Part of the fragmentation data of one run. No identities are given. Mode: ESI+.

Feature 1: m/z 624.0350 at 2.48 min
{"peak_mz": [622.029, 540.007, 393.969, 477.972, 455.989, 415.969, 624.038], "ab": [1000, 111, 47, 39, 39, 38, 30]}

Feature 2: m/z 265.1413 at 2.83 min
{"peak_mz": [185.115, 186.118, 265.140, 217.048], "ab": [1000, 175, 137, 42]}

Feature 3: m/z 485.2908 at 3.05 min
{"peak_mz": [466.316, 412.284, 337.254, 430.296, 448.305, 431.301, 470.288, 413.284, 467.321, 209.133, 319.242, 199.152, 213.164, 227.145, 320.251, 241.193, 229.162, 414.291], "ab": [1000, 938, 622, 621, 526, 519, 327, 317, 227, 223, 206, 187, 187, 181, 175, 152, 150, 144]}

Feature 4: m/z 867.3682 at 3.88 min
{"peak_mz": [453.167, 454.172, 455.168, 437.195, 456.175, 438.203, 453.258], "ab": [1000, 413, 132, 78, 56, 42, 32]}

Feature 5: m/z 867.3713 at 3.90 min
{"peak_mz": [453.166, 454.170, 455.166, 453.234, 437.195, 438.190], "ab": [1000, 446, 106, 94, 80, 40]}

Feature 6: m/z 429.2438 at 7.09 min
{"peak_mz": [429.243, 427.277, 407.189], "ab": [1000, 104, 49]}

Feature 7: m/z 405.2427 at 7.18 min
{"peak_mz": [405.243, 185.081, 129.018, 259.152, 326.218, 217.033, 111.007, 157.014, 139.003, 361.215, 403.273, 327.223, 213.073, 325.209, 165.140, 162.004], "ab": [1000, 338, 317, 206, 135, 133, 132, 126, 104, 101, 81, 77, 73, 71, 58, 53]}

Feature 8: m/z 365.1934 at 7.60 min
{"peak_mz": [365.192, 325.211, 326.220, 343.220, 132.088, 303.231, 344.227, 327.233, 257.231, 307.194], "ab": [1000, 323, 163, 120, 72, 66, 64, 51, 48, 46]}

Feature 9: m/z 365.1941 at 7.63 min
{"peak_mz": [365.194, 325.213, 343.225, 326.215, 327.230, 305.246, 304.230, 201.249, 303.235, 235.117, 344.230, 146.106, 199.118, 326.271, 117.076], "ab": [1000, 572, 268, 129, 121, 71, 56, 55, 50, 47, 41, 39, 32, 32, 31]}

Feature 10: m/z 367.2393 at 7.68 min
{"peak_mz": [367.239, 325.215, 365.192, 343.225, 327.230, 365.134, 326.217, 156.139, 116.051, 328.238, 172.115, 343.295], "ab": [1000, 158, 137, 106, 103, 88, 78, 64, 53, 34, 31, 31]}

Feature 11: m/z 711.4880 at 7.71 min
{"peak_mz": [367.238, 367.296, 368.241, 711.487, 172.114, 369.238], "ab": [1000, 130, 117, 92, 79, 74]}

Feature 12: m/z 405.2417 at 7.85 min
{"peak_mz": [327.227, 328.230, 345.241, 403.281, 101.002, 195.125, 305.245, 343.223, 346.240], "ab": [1000, 217, 211, 89, 78, 69, 62, 56, 55]}

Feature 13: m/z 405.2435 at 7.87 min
{"peak_mz": [327.229, 345.243, 328.233, 101.004, 195.121, 329.234, 325.217, 305.205], "ab": [1000, 267, 147, 126, 122, 73, 55, 46]}

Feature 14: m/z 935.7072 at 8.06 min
{"peak_mz": [327.230, 631.471, 328.232, 345.240, 632.473, 633.478, 346.246], "ab": [1000, 433, 257, 256, 216, 49, 46]}

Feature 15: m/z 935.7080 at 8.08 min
{"peak_mz": [327.230, 631.469, 328.233, 632.471, 345.241, 346.242, 633.473, 329.232], "ab": [1000, 553, 304, 273, 264, 57, 53, 48]}

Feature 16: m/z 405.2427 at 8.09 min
{"peak_mz": [327.229, 345.240, 328.234, 101.003, 346.241, 391.345, 329.228], "ab": [1000, 197, 182, 138, 80, 49, 32]}

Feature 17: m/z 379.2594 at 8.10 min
{"peak_mz": [379.262, 250.085, 232.075, 251.090, 204.083, 377.213, 105.070, 205.085, 105.034, 195.076, 106.072, 301.138, 233.081, 259.241], "ab": [1000, 920, 432, 192, 162, 136, 60, 58, 53, 53, 50, 47, 38, 38]}

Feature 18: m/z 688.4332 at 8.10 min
{"peak_mz": [384.193, 385.195, 327.226, 385.266, 386.194, 380.257, 272.066, 379.261, 402.202], "ab": [1000, 326, 106, 68, 62, 61, 61, 60, 48]}

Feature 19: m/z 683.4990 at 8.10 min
{"peak_mz": [379.261, 380.264, 250.086, 397.268, 384.187, 305.248, 232.077, 362.207, 381.263, 376.204, 683.500, 251.094, 377.211, 306.250], "ab": [1000, 178, 159, 82, 81, 77, 64, 59, 57, 49, 48, 41, 35, 34]}

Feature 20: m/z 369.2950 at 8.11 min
{"peak_mz": [327.229, 328.230, 369.296, 345.240, 367.259, 346.241, 329.233], "ab": [1000, 317, 259, 163, 91, 78, 33]}

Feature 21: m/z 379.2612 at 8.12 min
{"peak_mz": [379.260, 250.087, 232.076, 204.081, 105.033, 205.083, 251.091, 377.209, 233.077, 301.219, 259.242, 203.073], "ab": [1000, 635, 353, 119, 80, 75, 66, 66, 64, 51, 50, 41]}

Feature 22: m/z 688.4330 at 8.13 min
{"peak_mz": [384.196, 385.197, 327.231, 380.265, 379.266, 328.237, 385.272, 386.278, 345.242, 402.200, 386.205], "ab": [1000, 372, 158, 141, 129, 119, 81, 81, 62, 62, 51]}

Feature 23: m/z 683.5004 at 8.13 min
{"peak_mz": [379.260, 380.265, 250.085, 325.270, 381.263, 306.252, 232.079, 272.143, 259.240, 683.491, 362.214, 105.071, 377.212, 323.222], "ab": [1000, 201, 115, 114, 97, 95, 70, 67, 63, 63, 58, 53, 53, 50]}

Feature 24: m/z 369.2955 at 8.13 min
{"peak_mz": [327.229, 328.232, 367.261, 345.239, 369.297, 346.241, 329.231, 257.114, 313.183], "ab": [1000, 249, 206, 200, 196, 97, 85, 56, 51]}

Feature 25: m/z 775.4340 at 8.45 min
{"peak_mz": [399.214, 400.215, 401.209], "ab": [1000, 278, 121]}

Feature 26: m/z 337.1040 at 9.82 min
{"peak_mz": [337.106, 134.096, 266.188, 298.308, 267.199, 135.101], "ab": [1000, 882, 185, 167, 158, 129]}

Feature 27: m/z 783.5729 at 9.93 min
{"peak_mz": [393.297, 413.265, 394.299, 414.268, 415.272, 523.470, 395.304, 301.146, 313.273], "ab": [1000, 478, 238, 187, 76, 49, 44, 42, 40]}

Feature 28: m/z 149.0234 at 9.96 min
{"peak_mz": [149.023, 121.029], "ab": [1000, 165]}

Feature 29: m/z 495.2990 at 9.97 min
{"peak_mz": [495.298, 414.267, 413.266, 415.272, 455.288, 416.276, 268.958, 301.137], "ab": [1000, 667, 266, 150, 64, 52, 50, 48]}

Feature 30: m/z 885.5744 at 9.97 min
{"peak_mz": [495.299, 413.265, 496.302, 414.267, 497.307, 885.577, 301.138], "ab": [1000, 384, 334, 90, 73, 45, 41]}

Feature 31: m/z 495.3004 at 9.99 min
{"peak_mz": [495.300, 414.272, 413.268, 415.276, 416.269, 432.311], "ab": [1000, 258, 198, 109, 42, 40]}

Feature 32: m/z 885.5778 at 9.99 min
{"peak_mz": [495.300, 413.266, 496.305, 414.268, 497.310, 494.566], "ab": [1000, 377, 317, 128, 61, 44]}

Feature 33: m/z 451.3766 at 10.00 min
{"peak_mz": [413.266, 451.375, 414.269, 301.140], "ab": [1000, 232, 156, 39]}

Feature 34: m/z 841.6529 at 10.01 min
{"peak_mz": [413.267, 451.376, 414.271, 452.376, 301.142, 302.137, 451.334, 189.019, 415.273, 452.441], "ab": [1000, 659, 345, 173, 74, 68, 68, 53, 50, 43]}

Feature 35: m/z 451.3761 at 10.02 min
{"peak_mz": [413.266, 451.378, 414.271, 203.021], "ab": [1000, 171, 125, 33]}

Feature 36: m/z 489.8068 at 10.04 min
{"peak_mz": [413.267, 414.270, 301.142, 189.016, 361.193, 417.258, 473.326], "ab": [1000, 236, 137, 115, 89, 56, 52]}

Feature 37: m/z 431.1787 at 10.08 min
{"peak_mz": [431.179, 415.151, 416.151, 417.153], "ab": [1000, 74, 44, 41]}

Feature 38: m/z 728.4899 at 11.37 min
{"peak_mz": [685.435, 686.442, 687.441, 446.227, 688.438, 337.106, 685.591, 728.496], "ab": [1000, 510, 153, 64, 60, 58, 54, 50]}

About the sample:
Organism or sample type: Cyanobacteria
Acquired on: maXis
Study: Cyanobacteria Plate 32 33 34
Keywords: cyanobacterial extracts
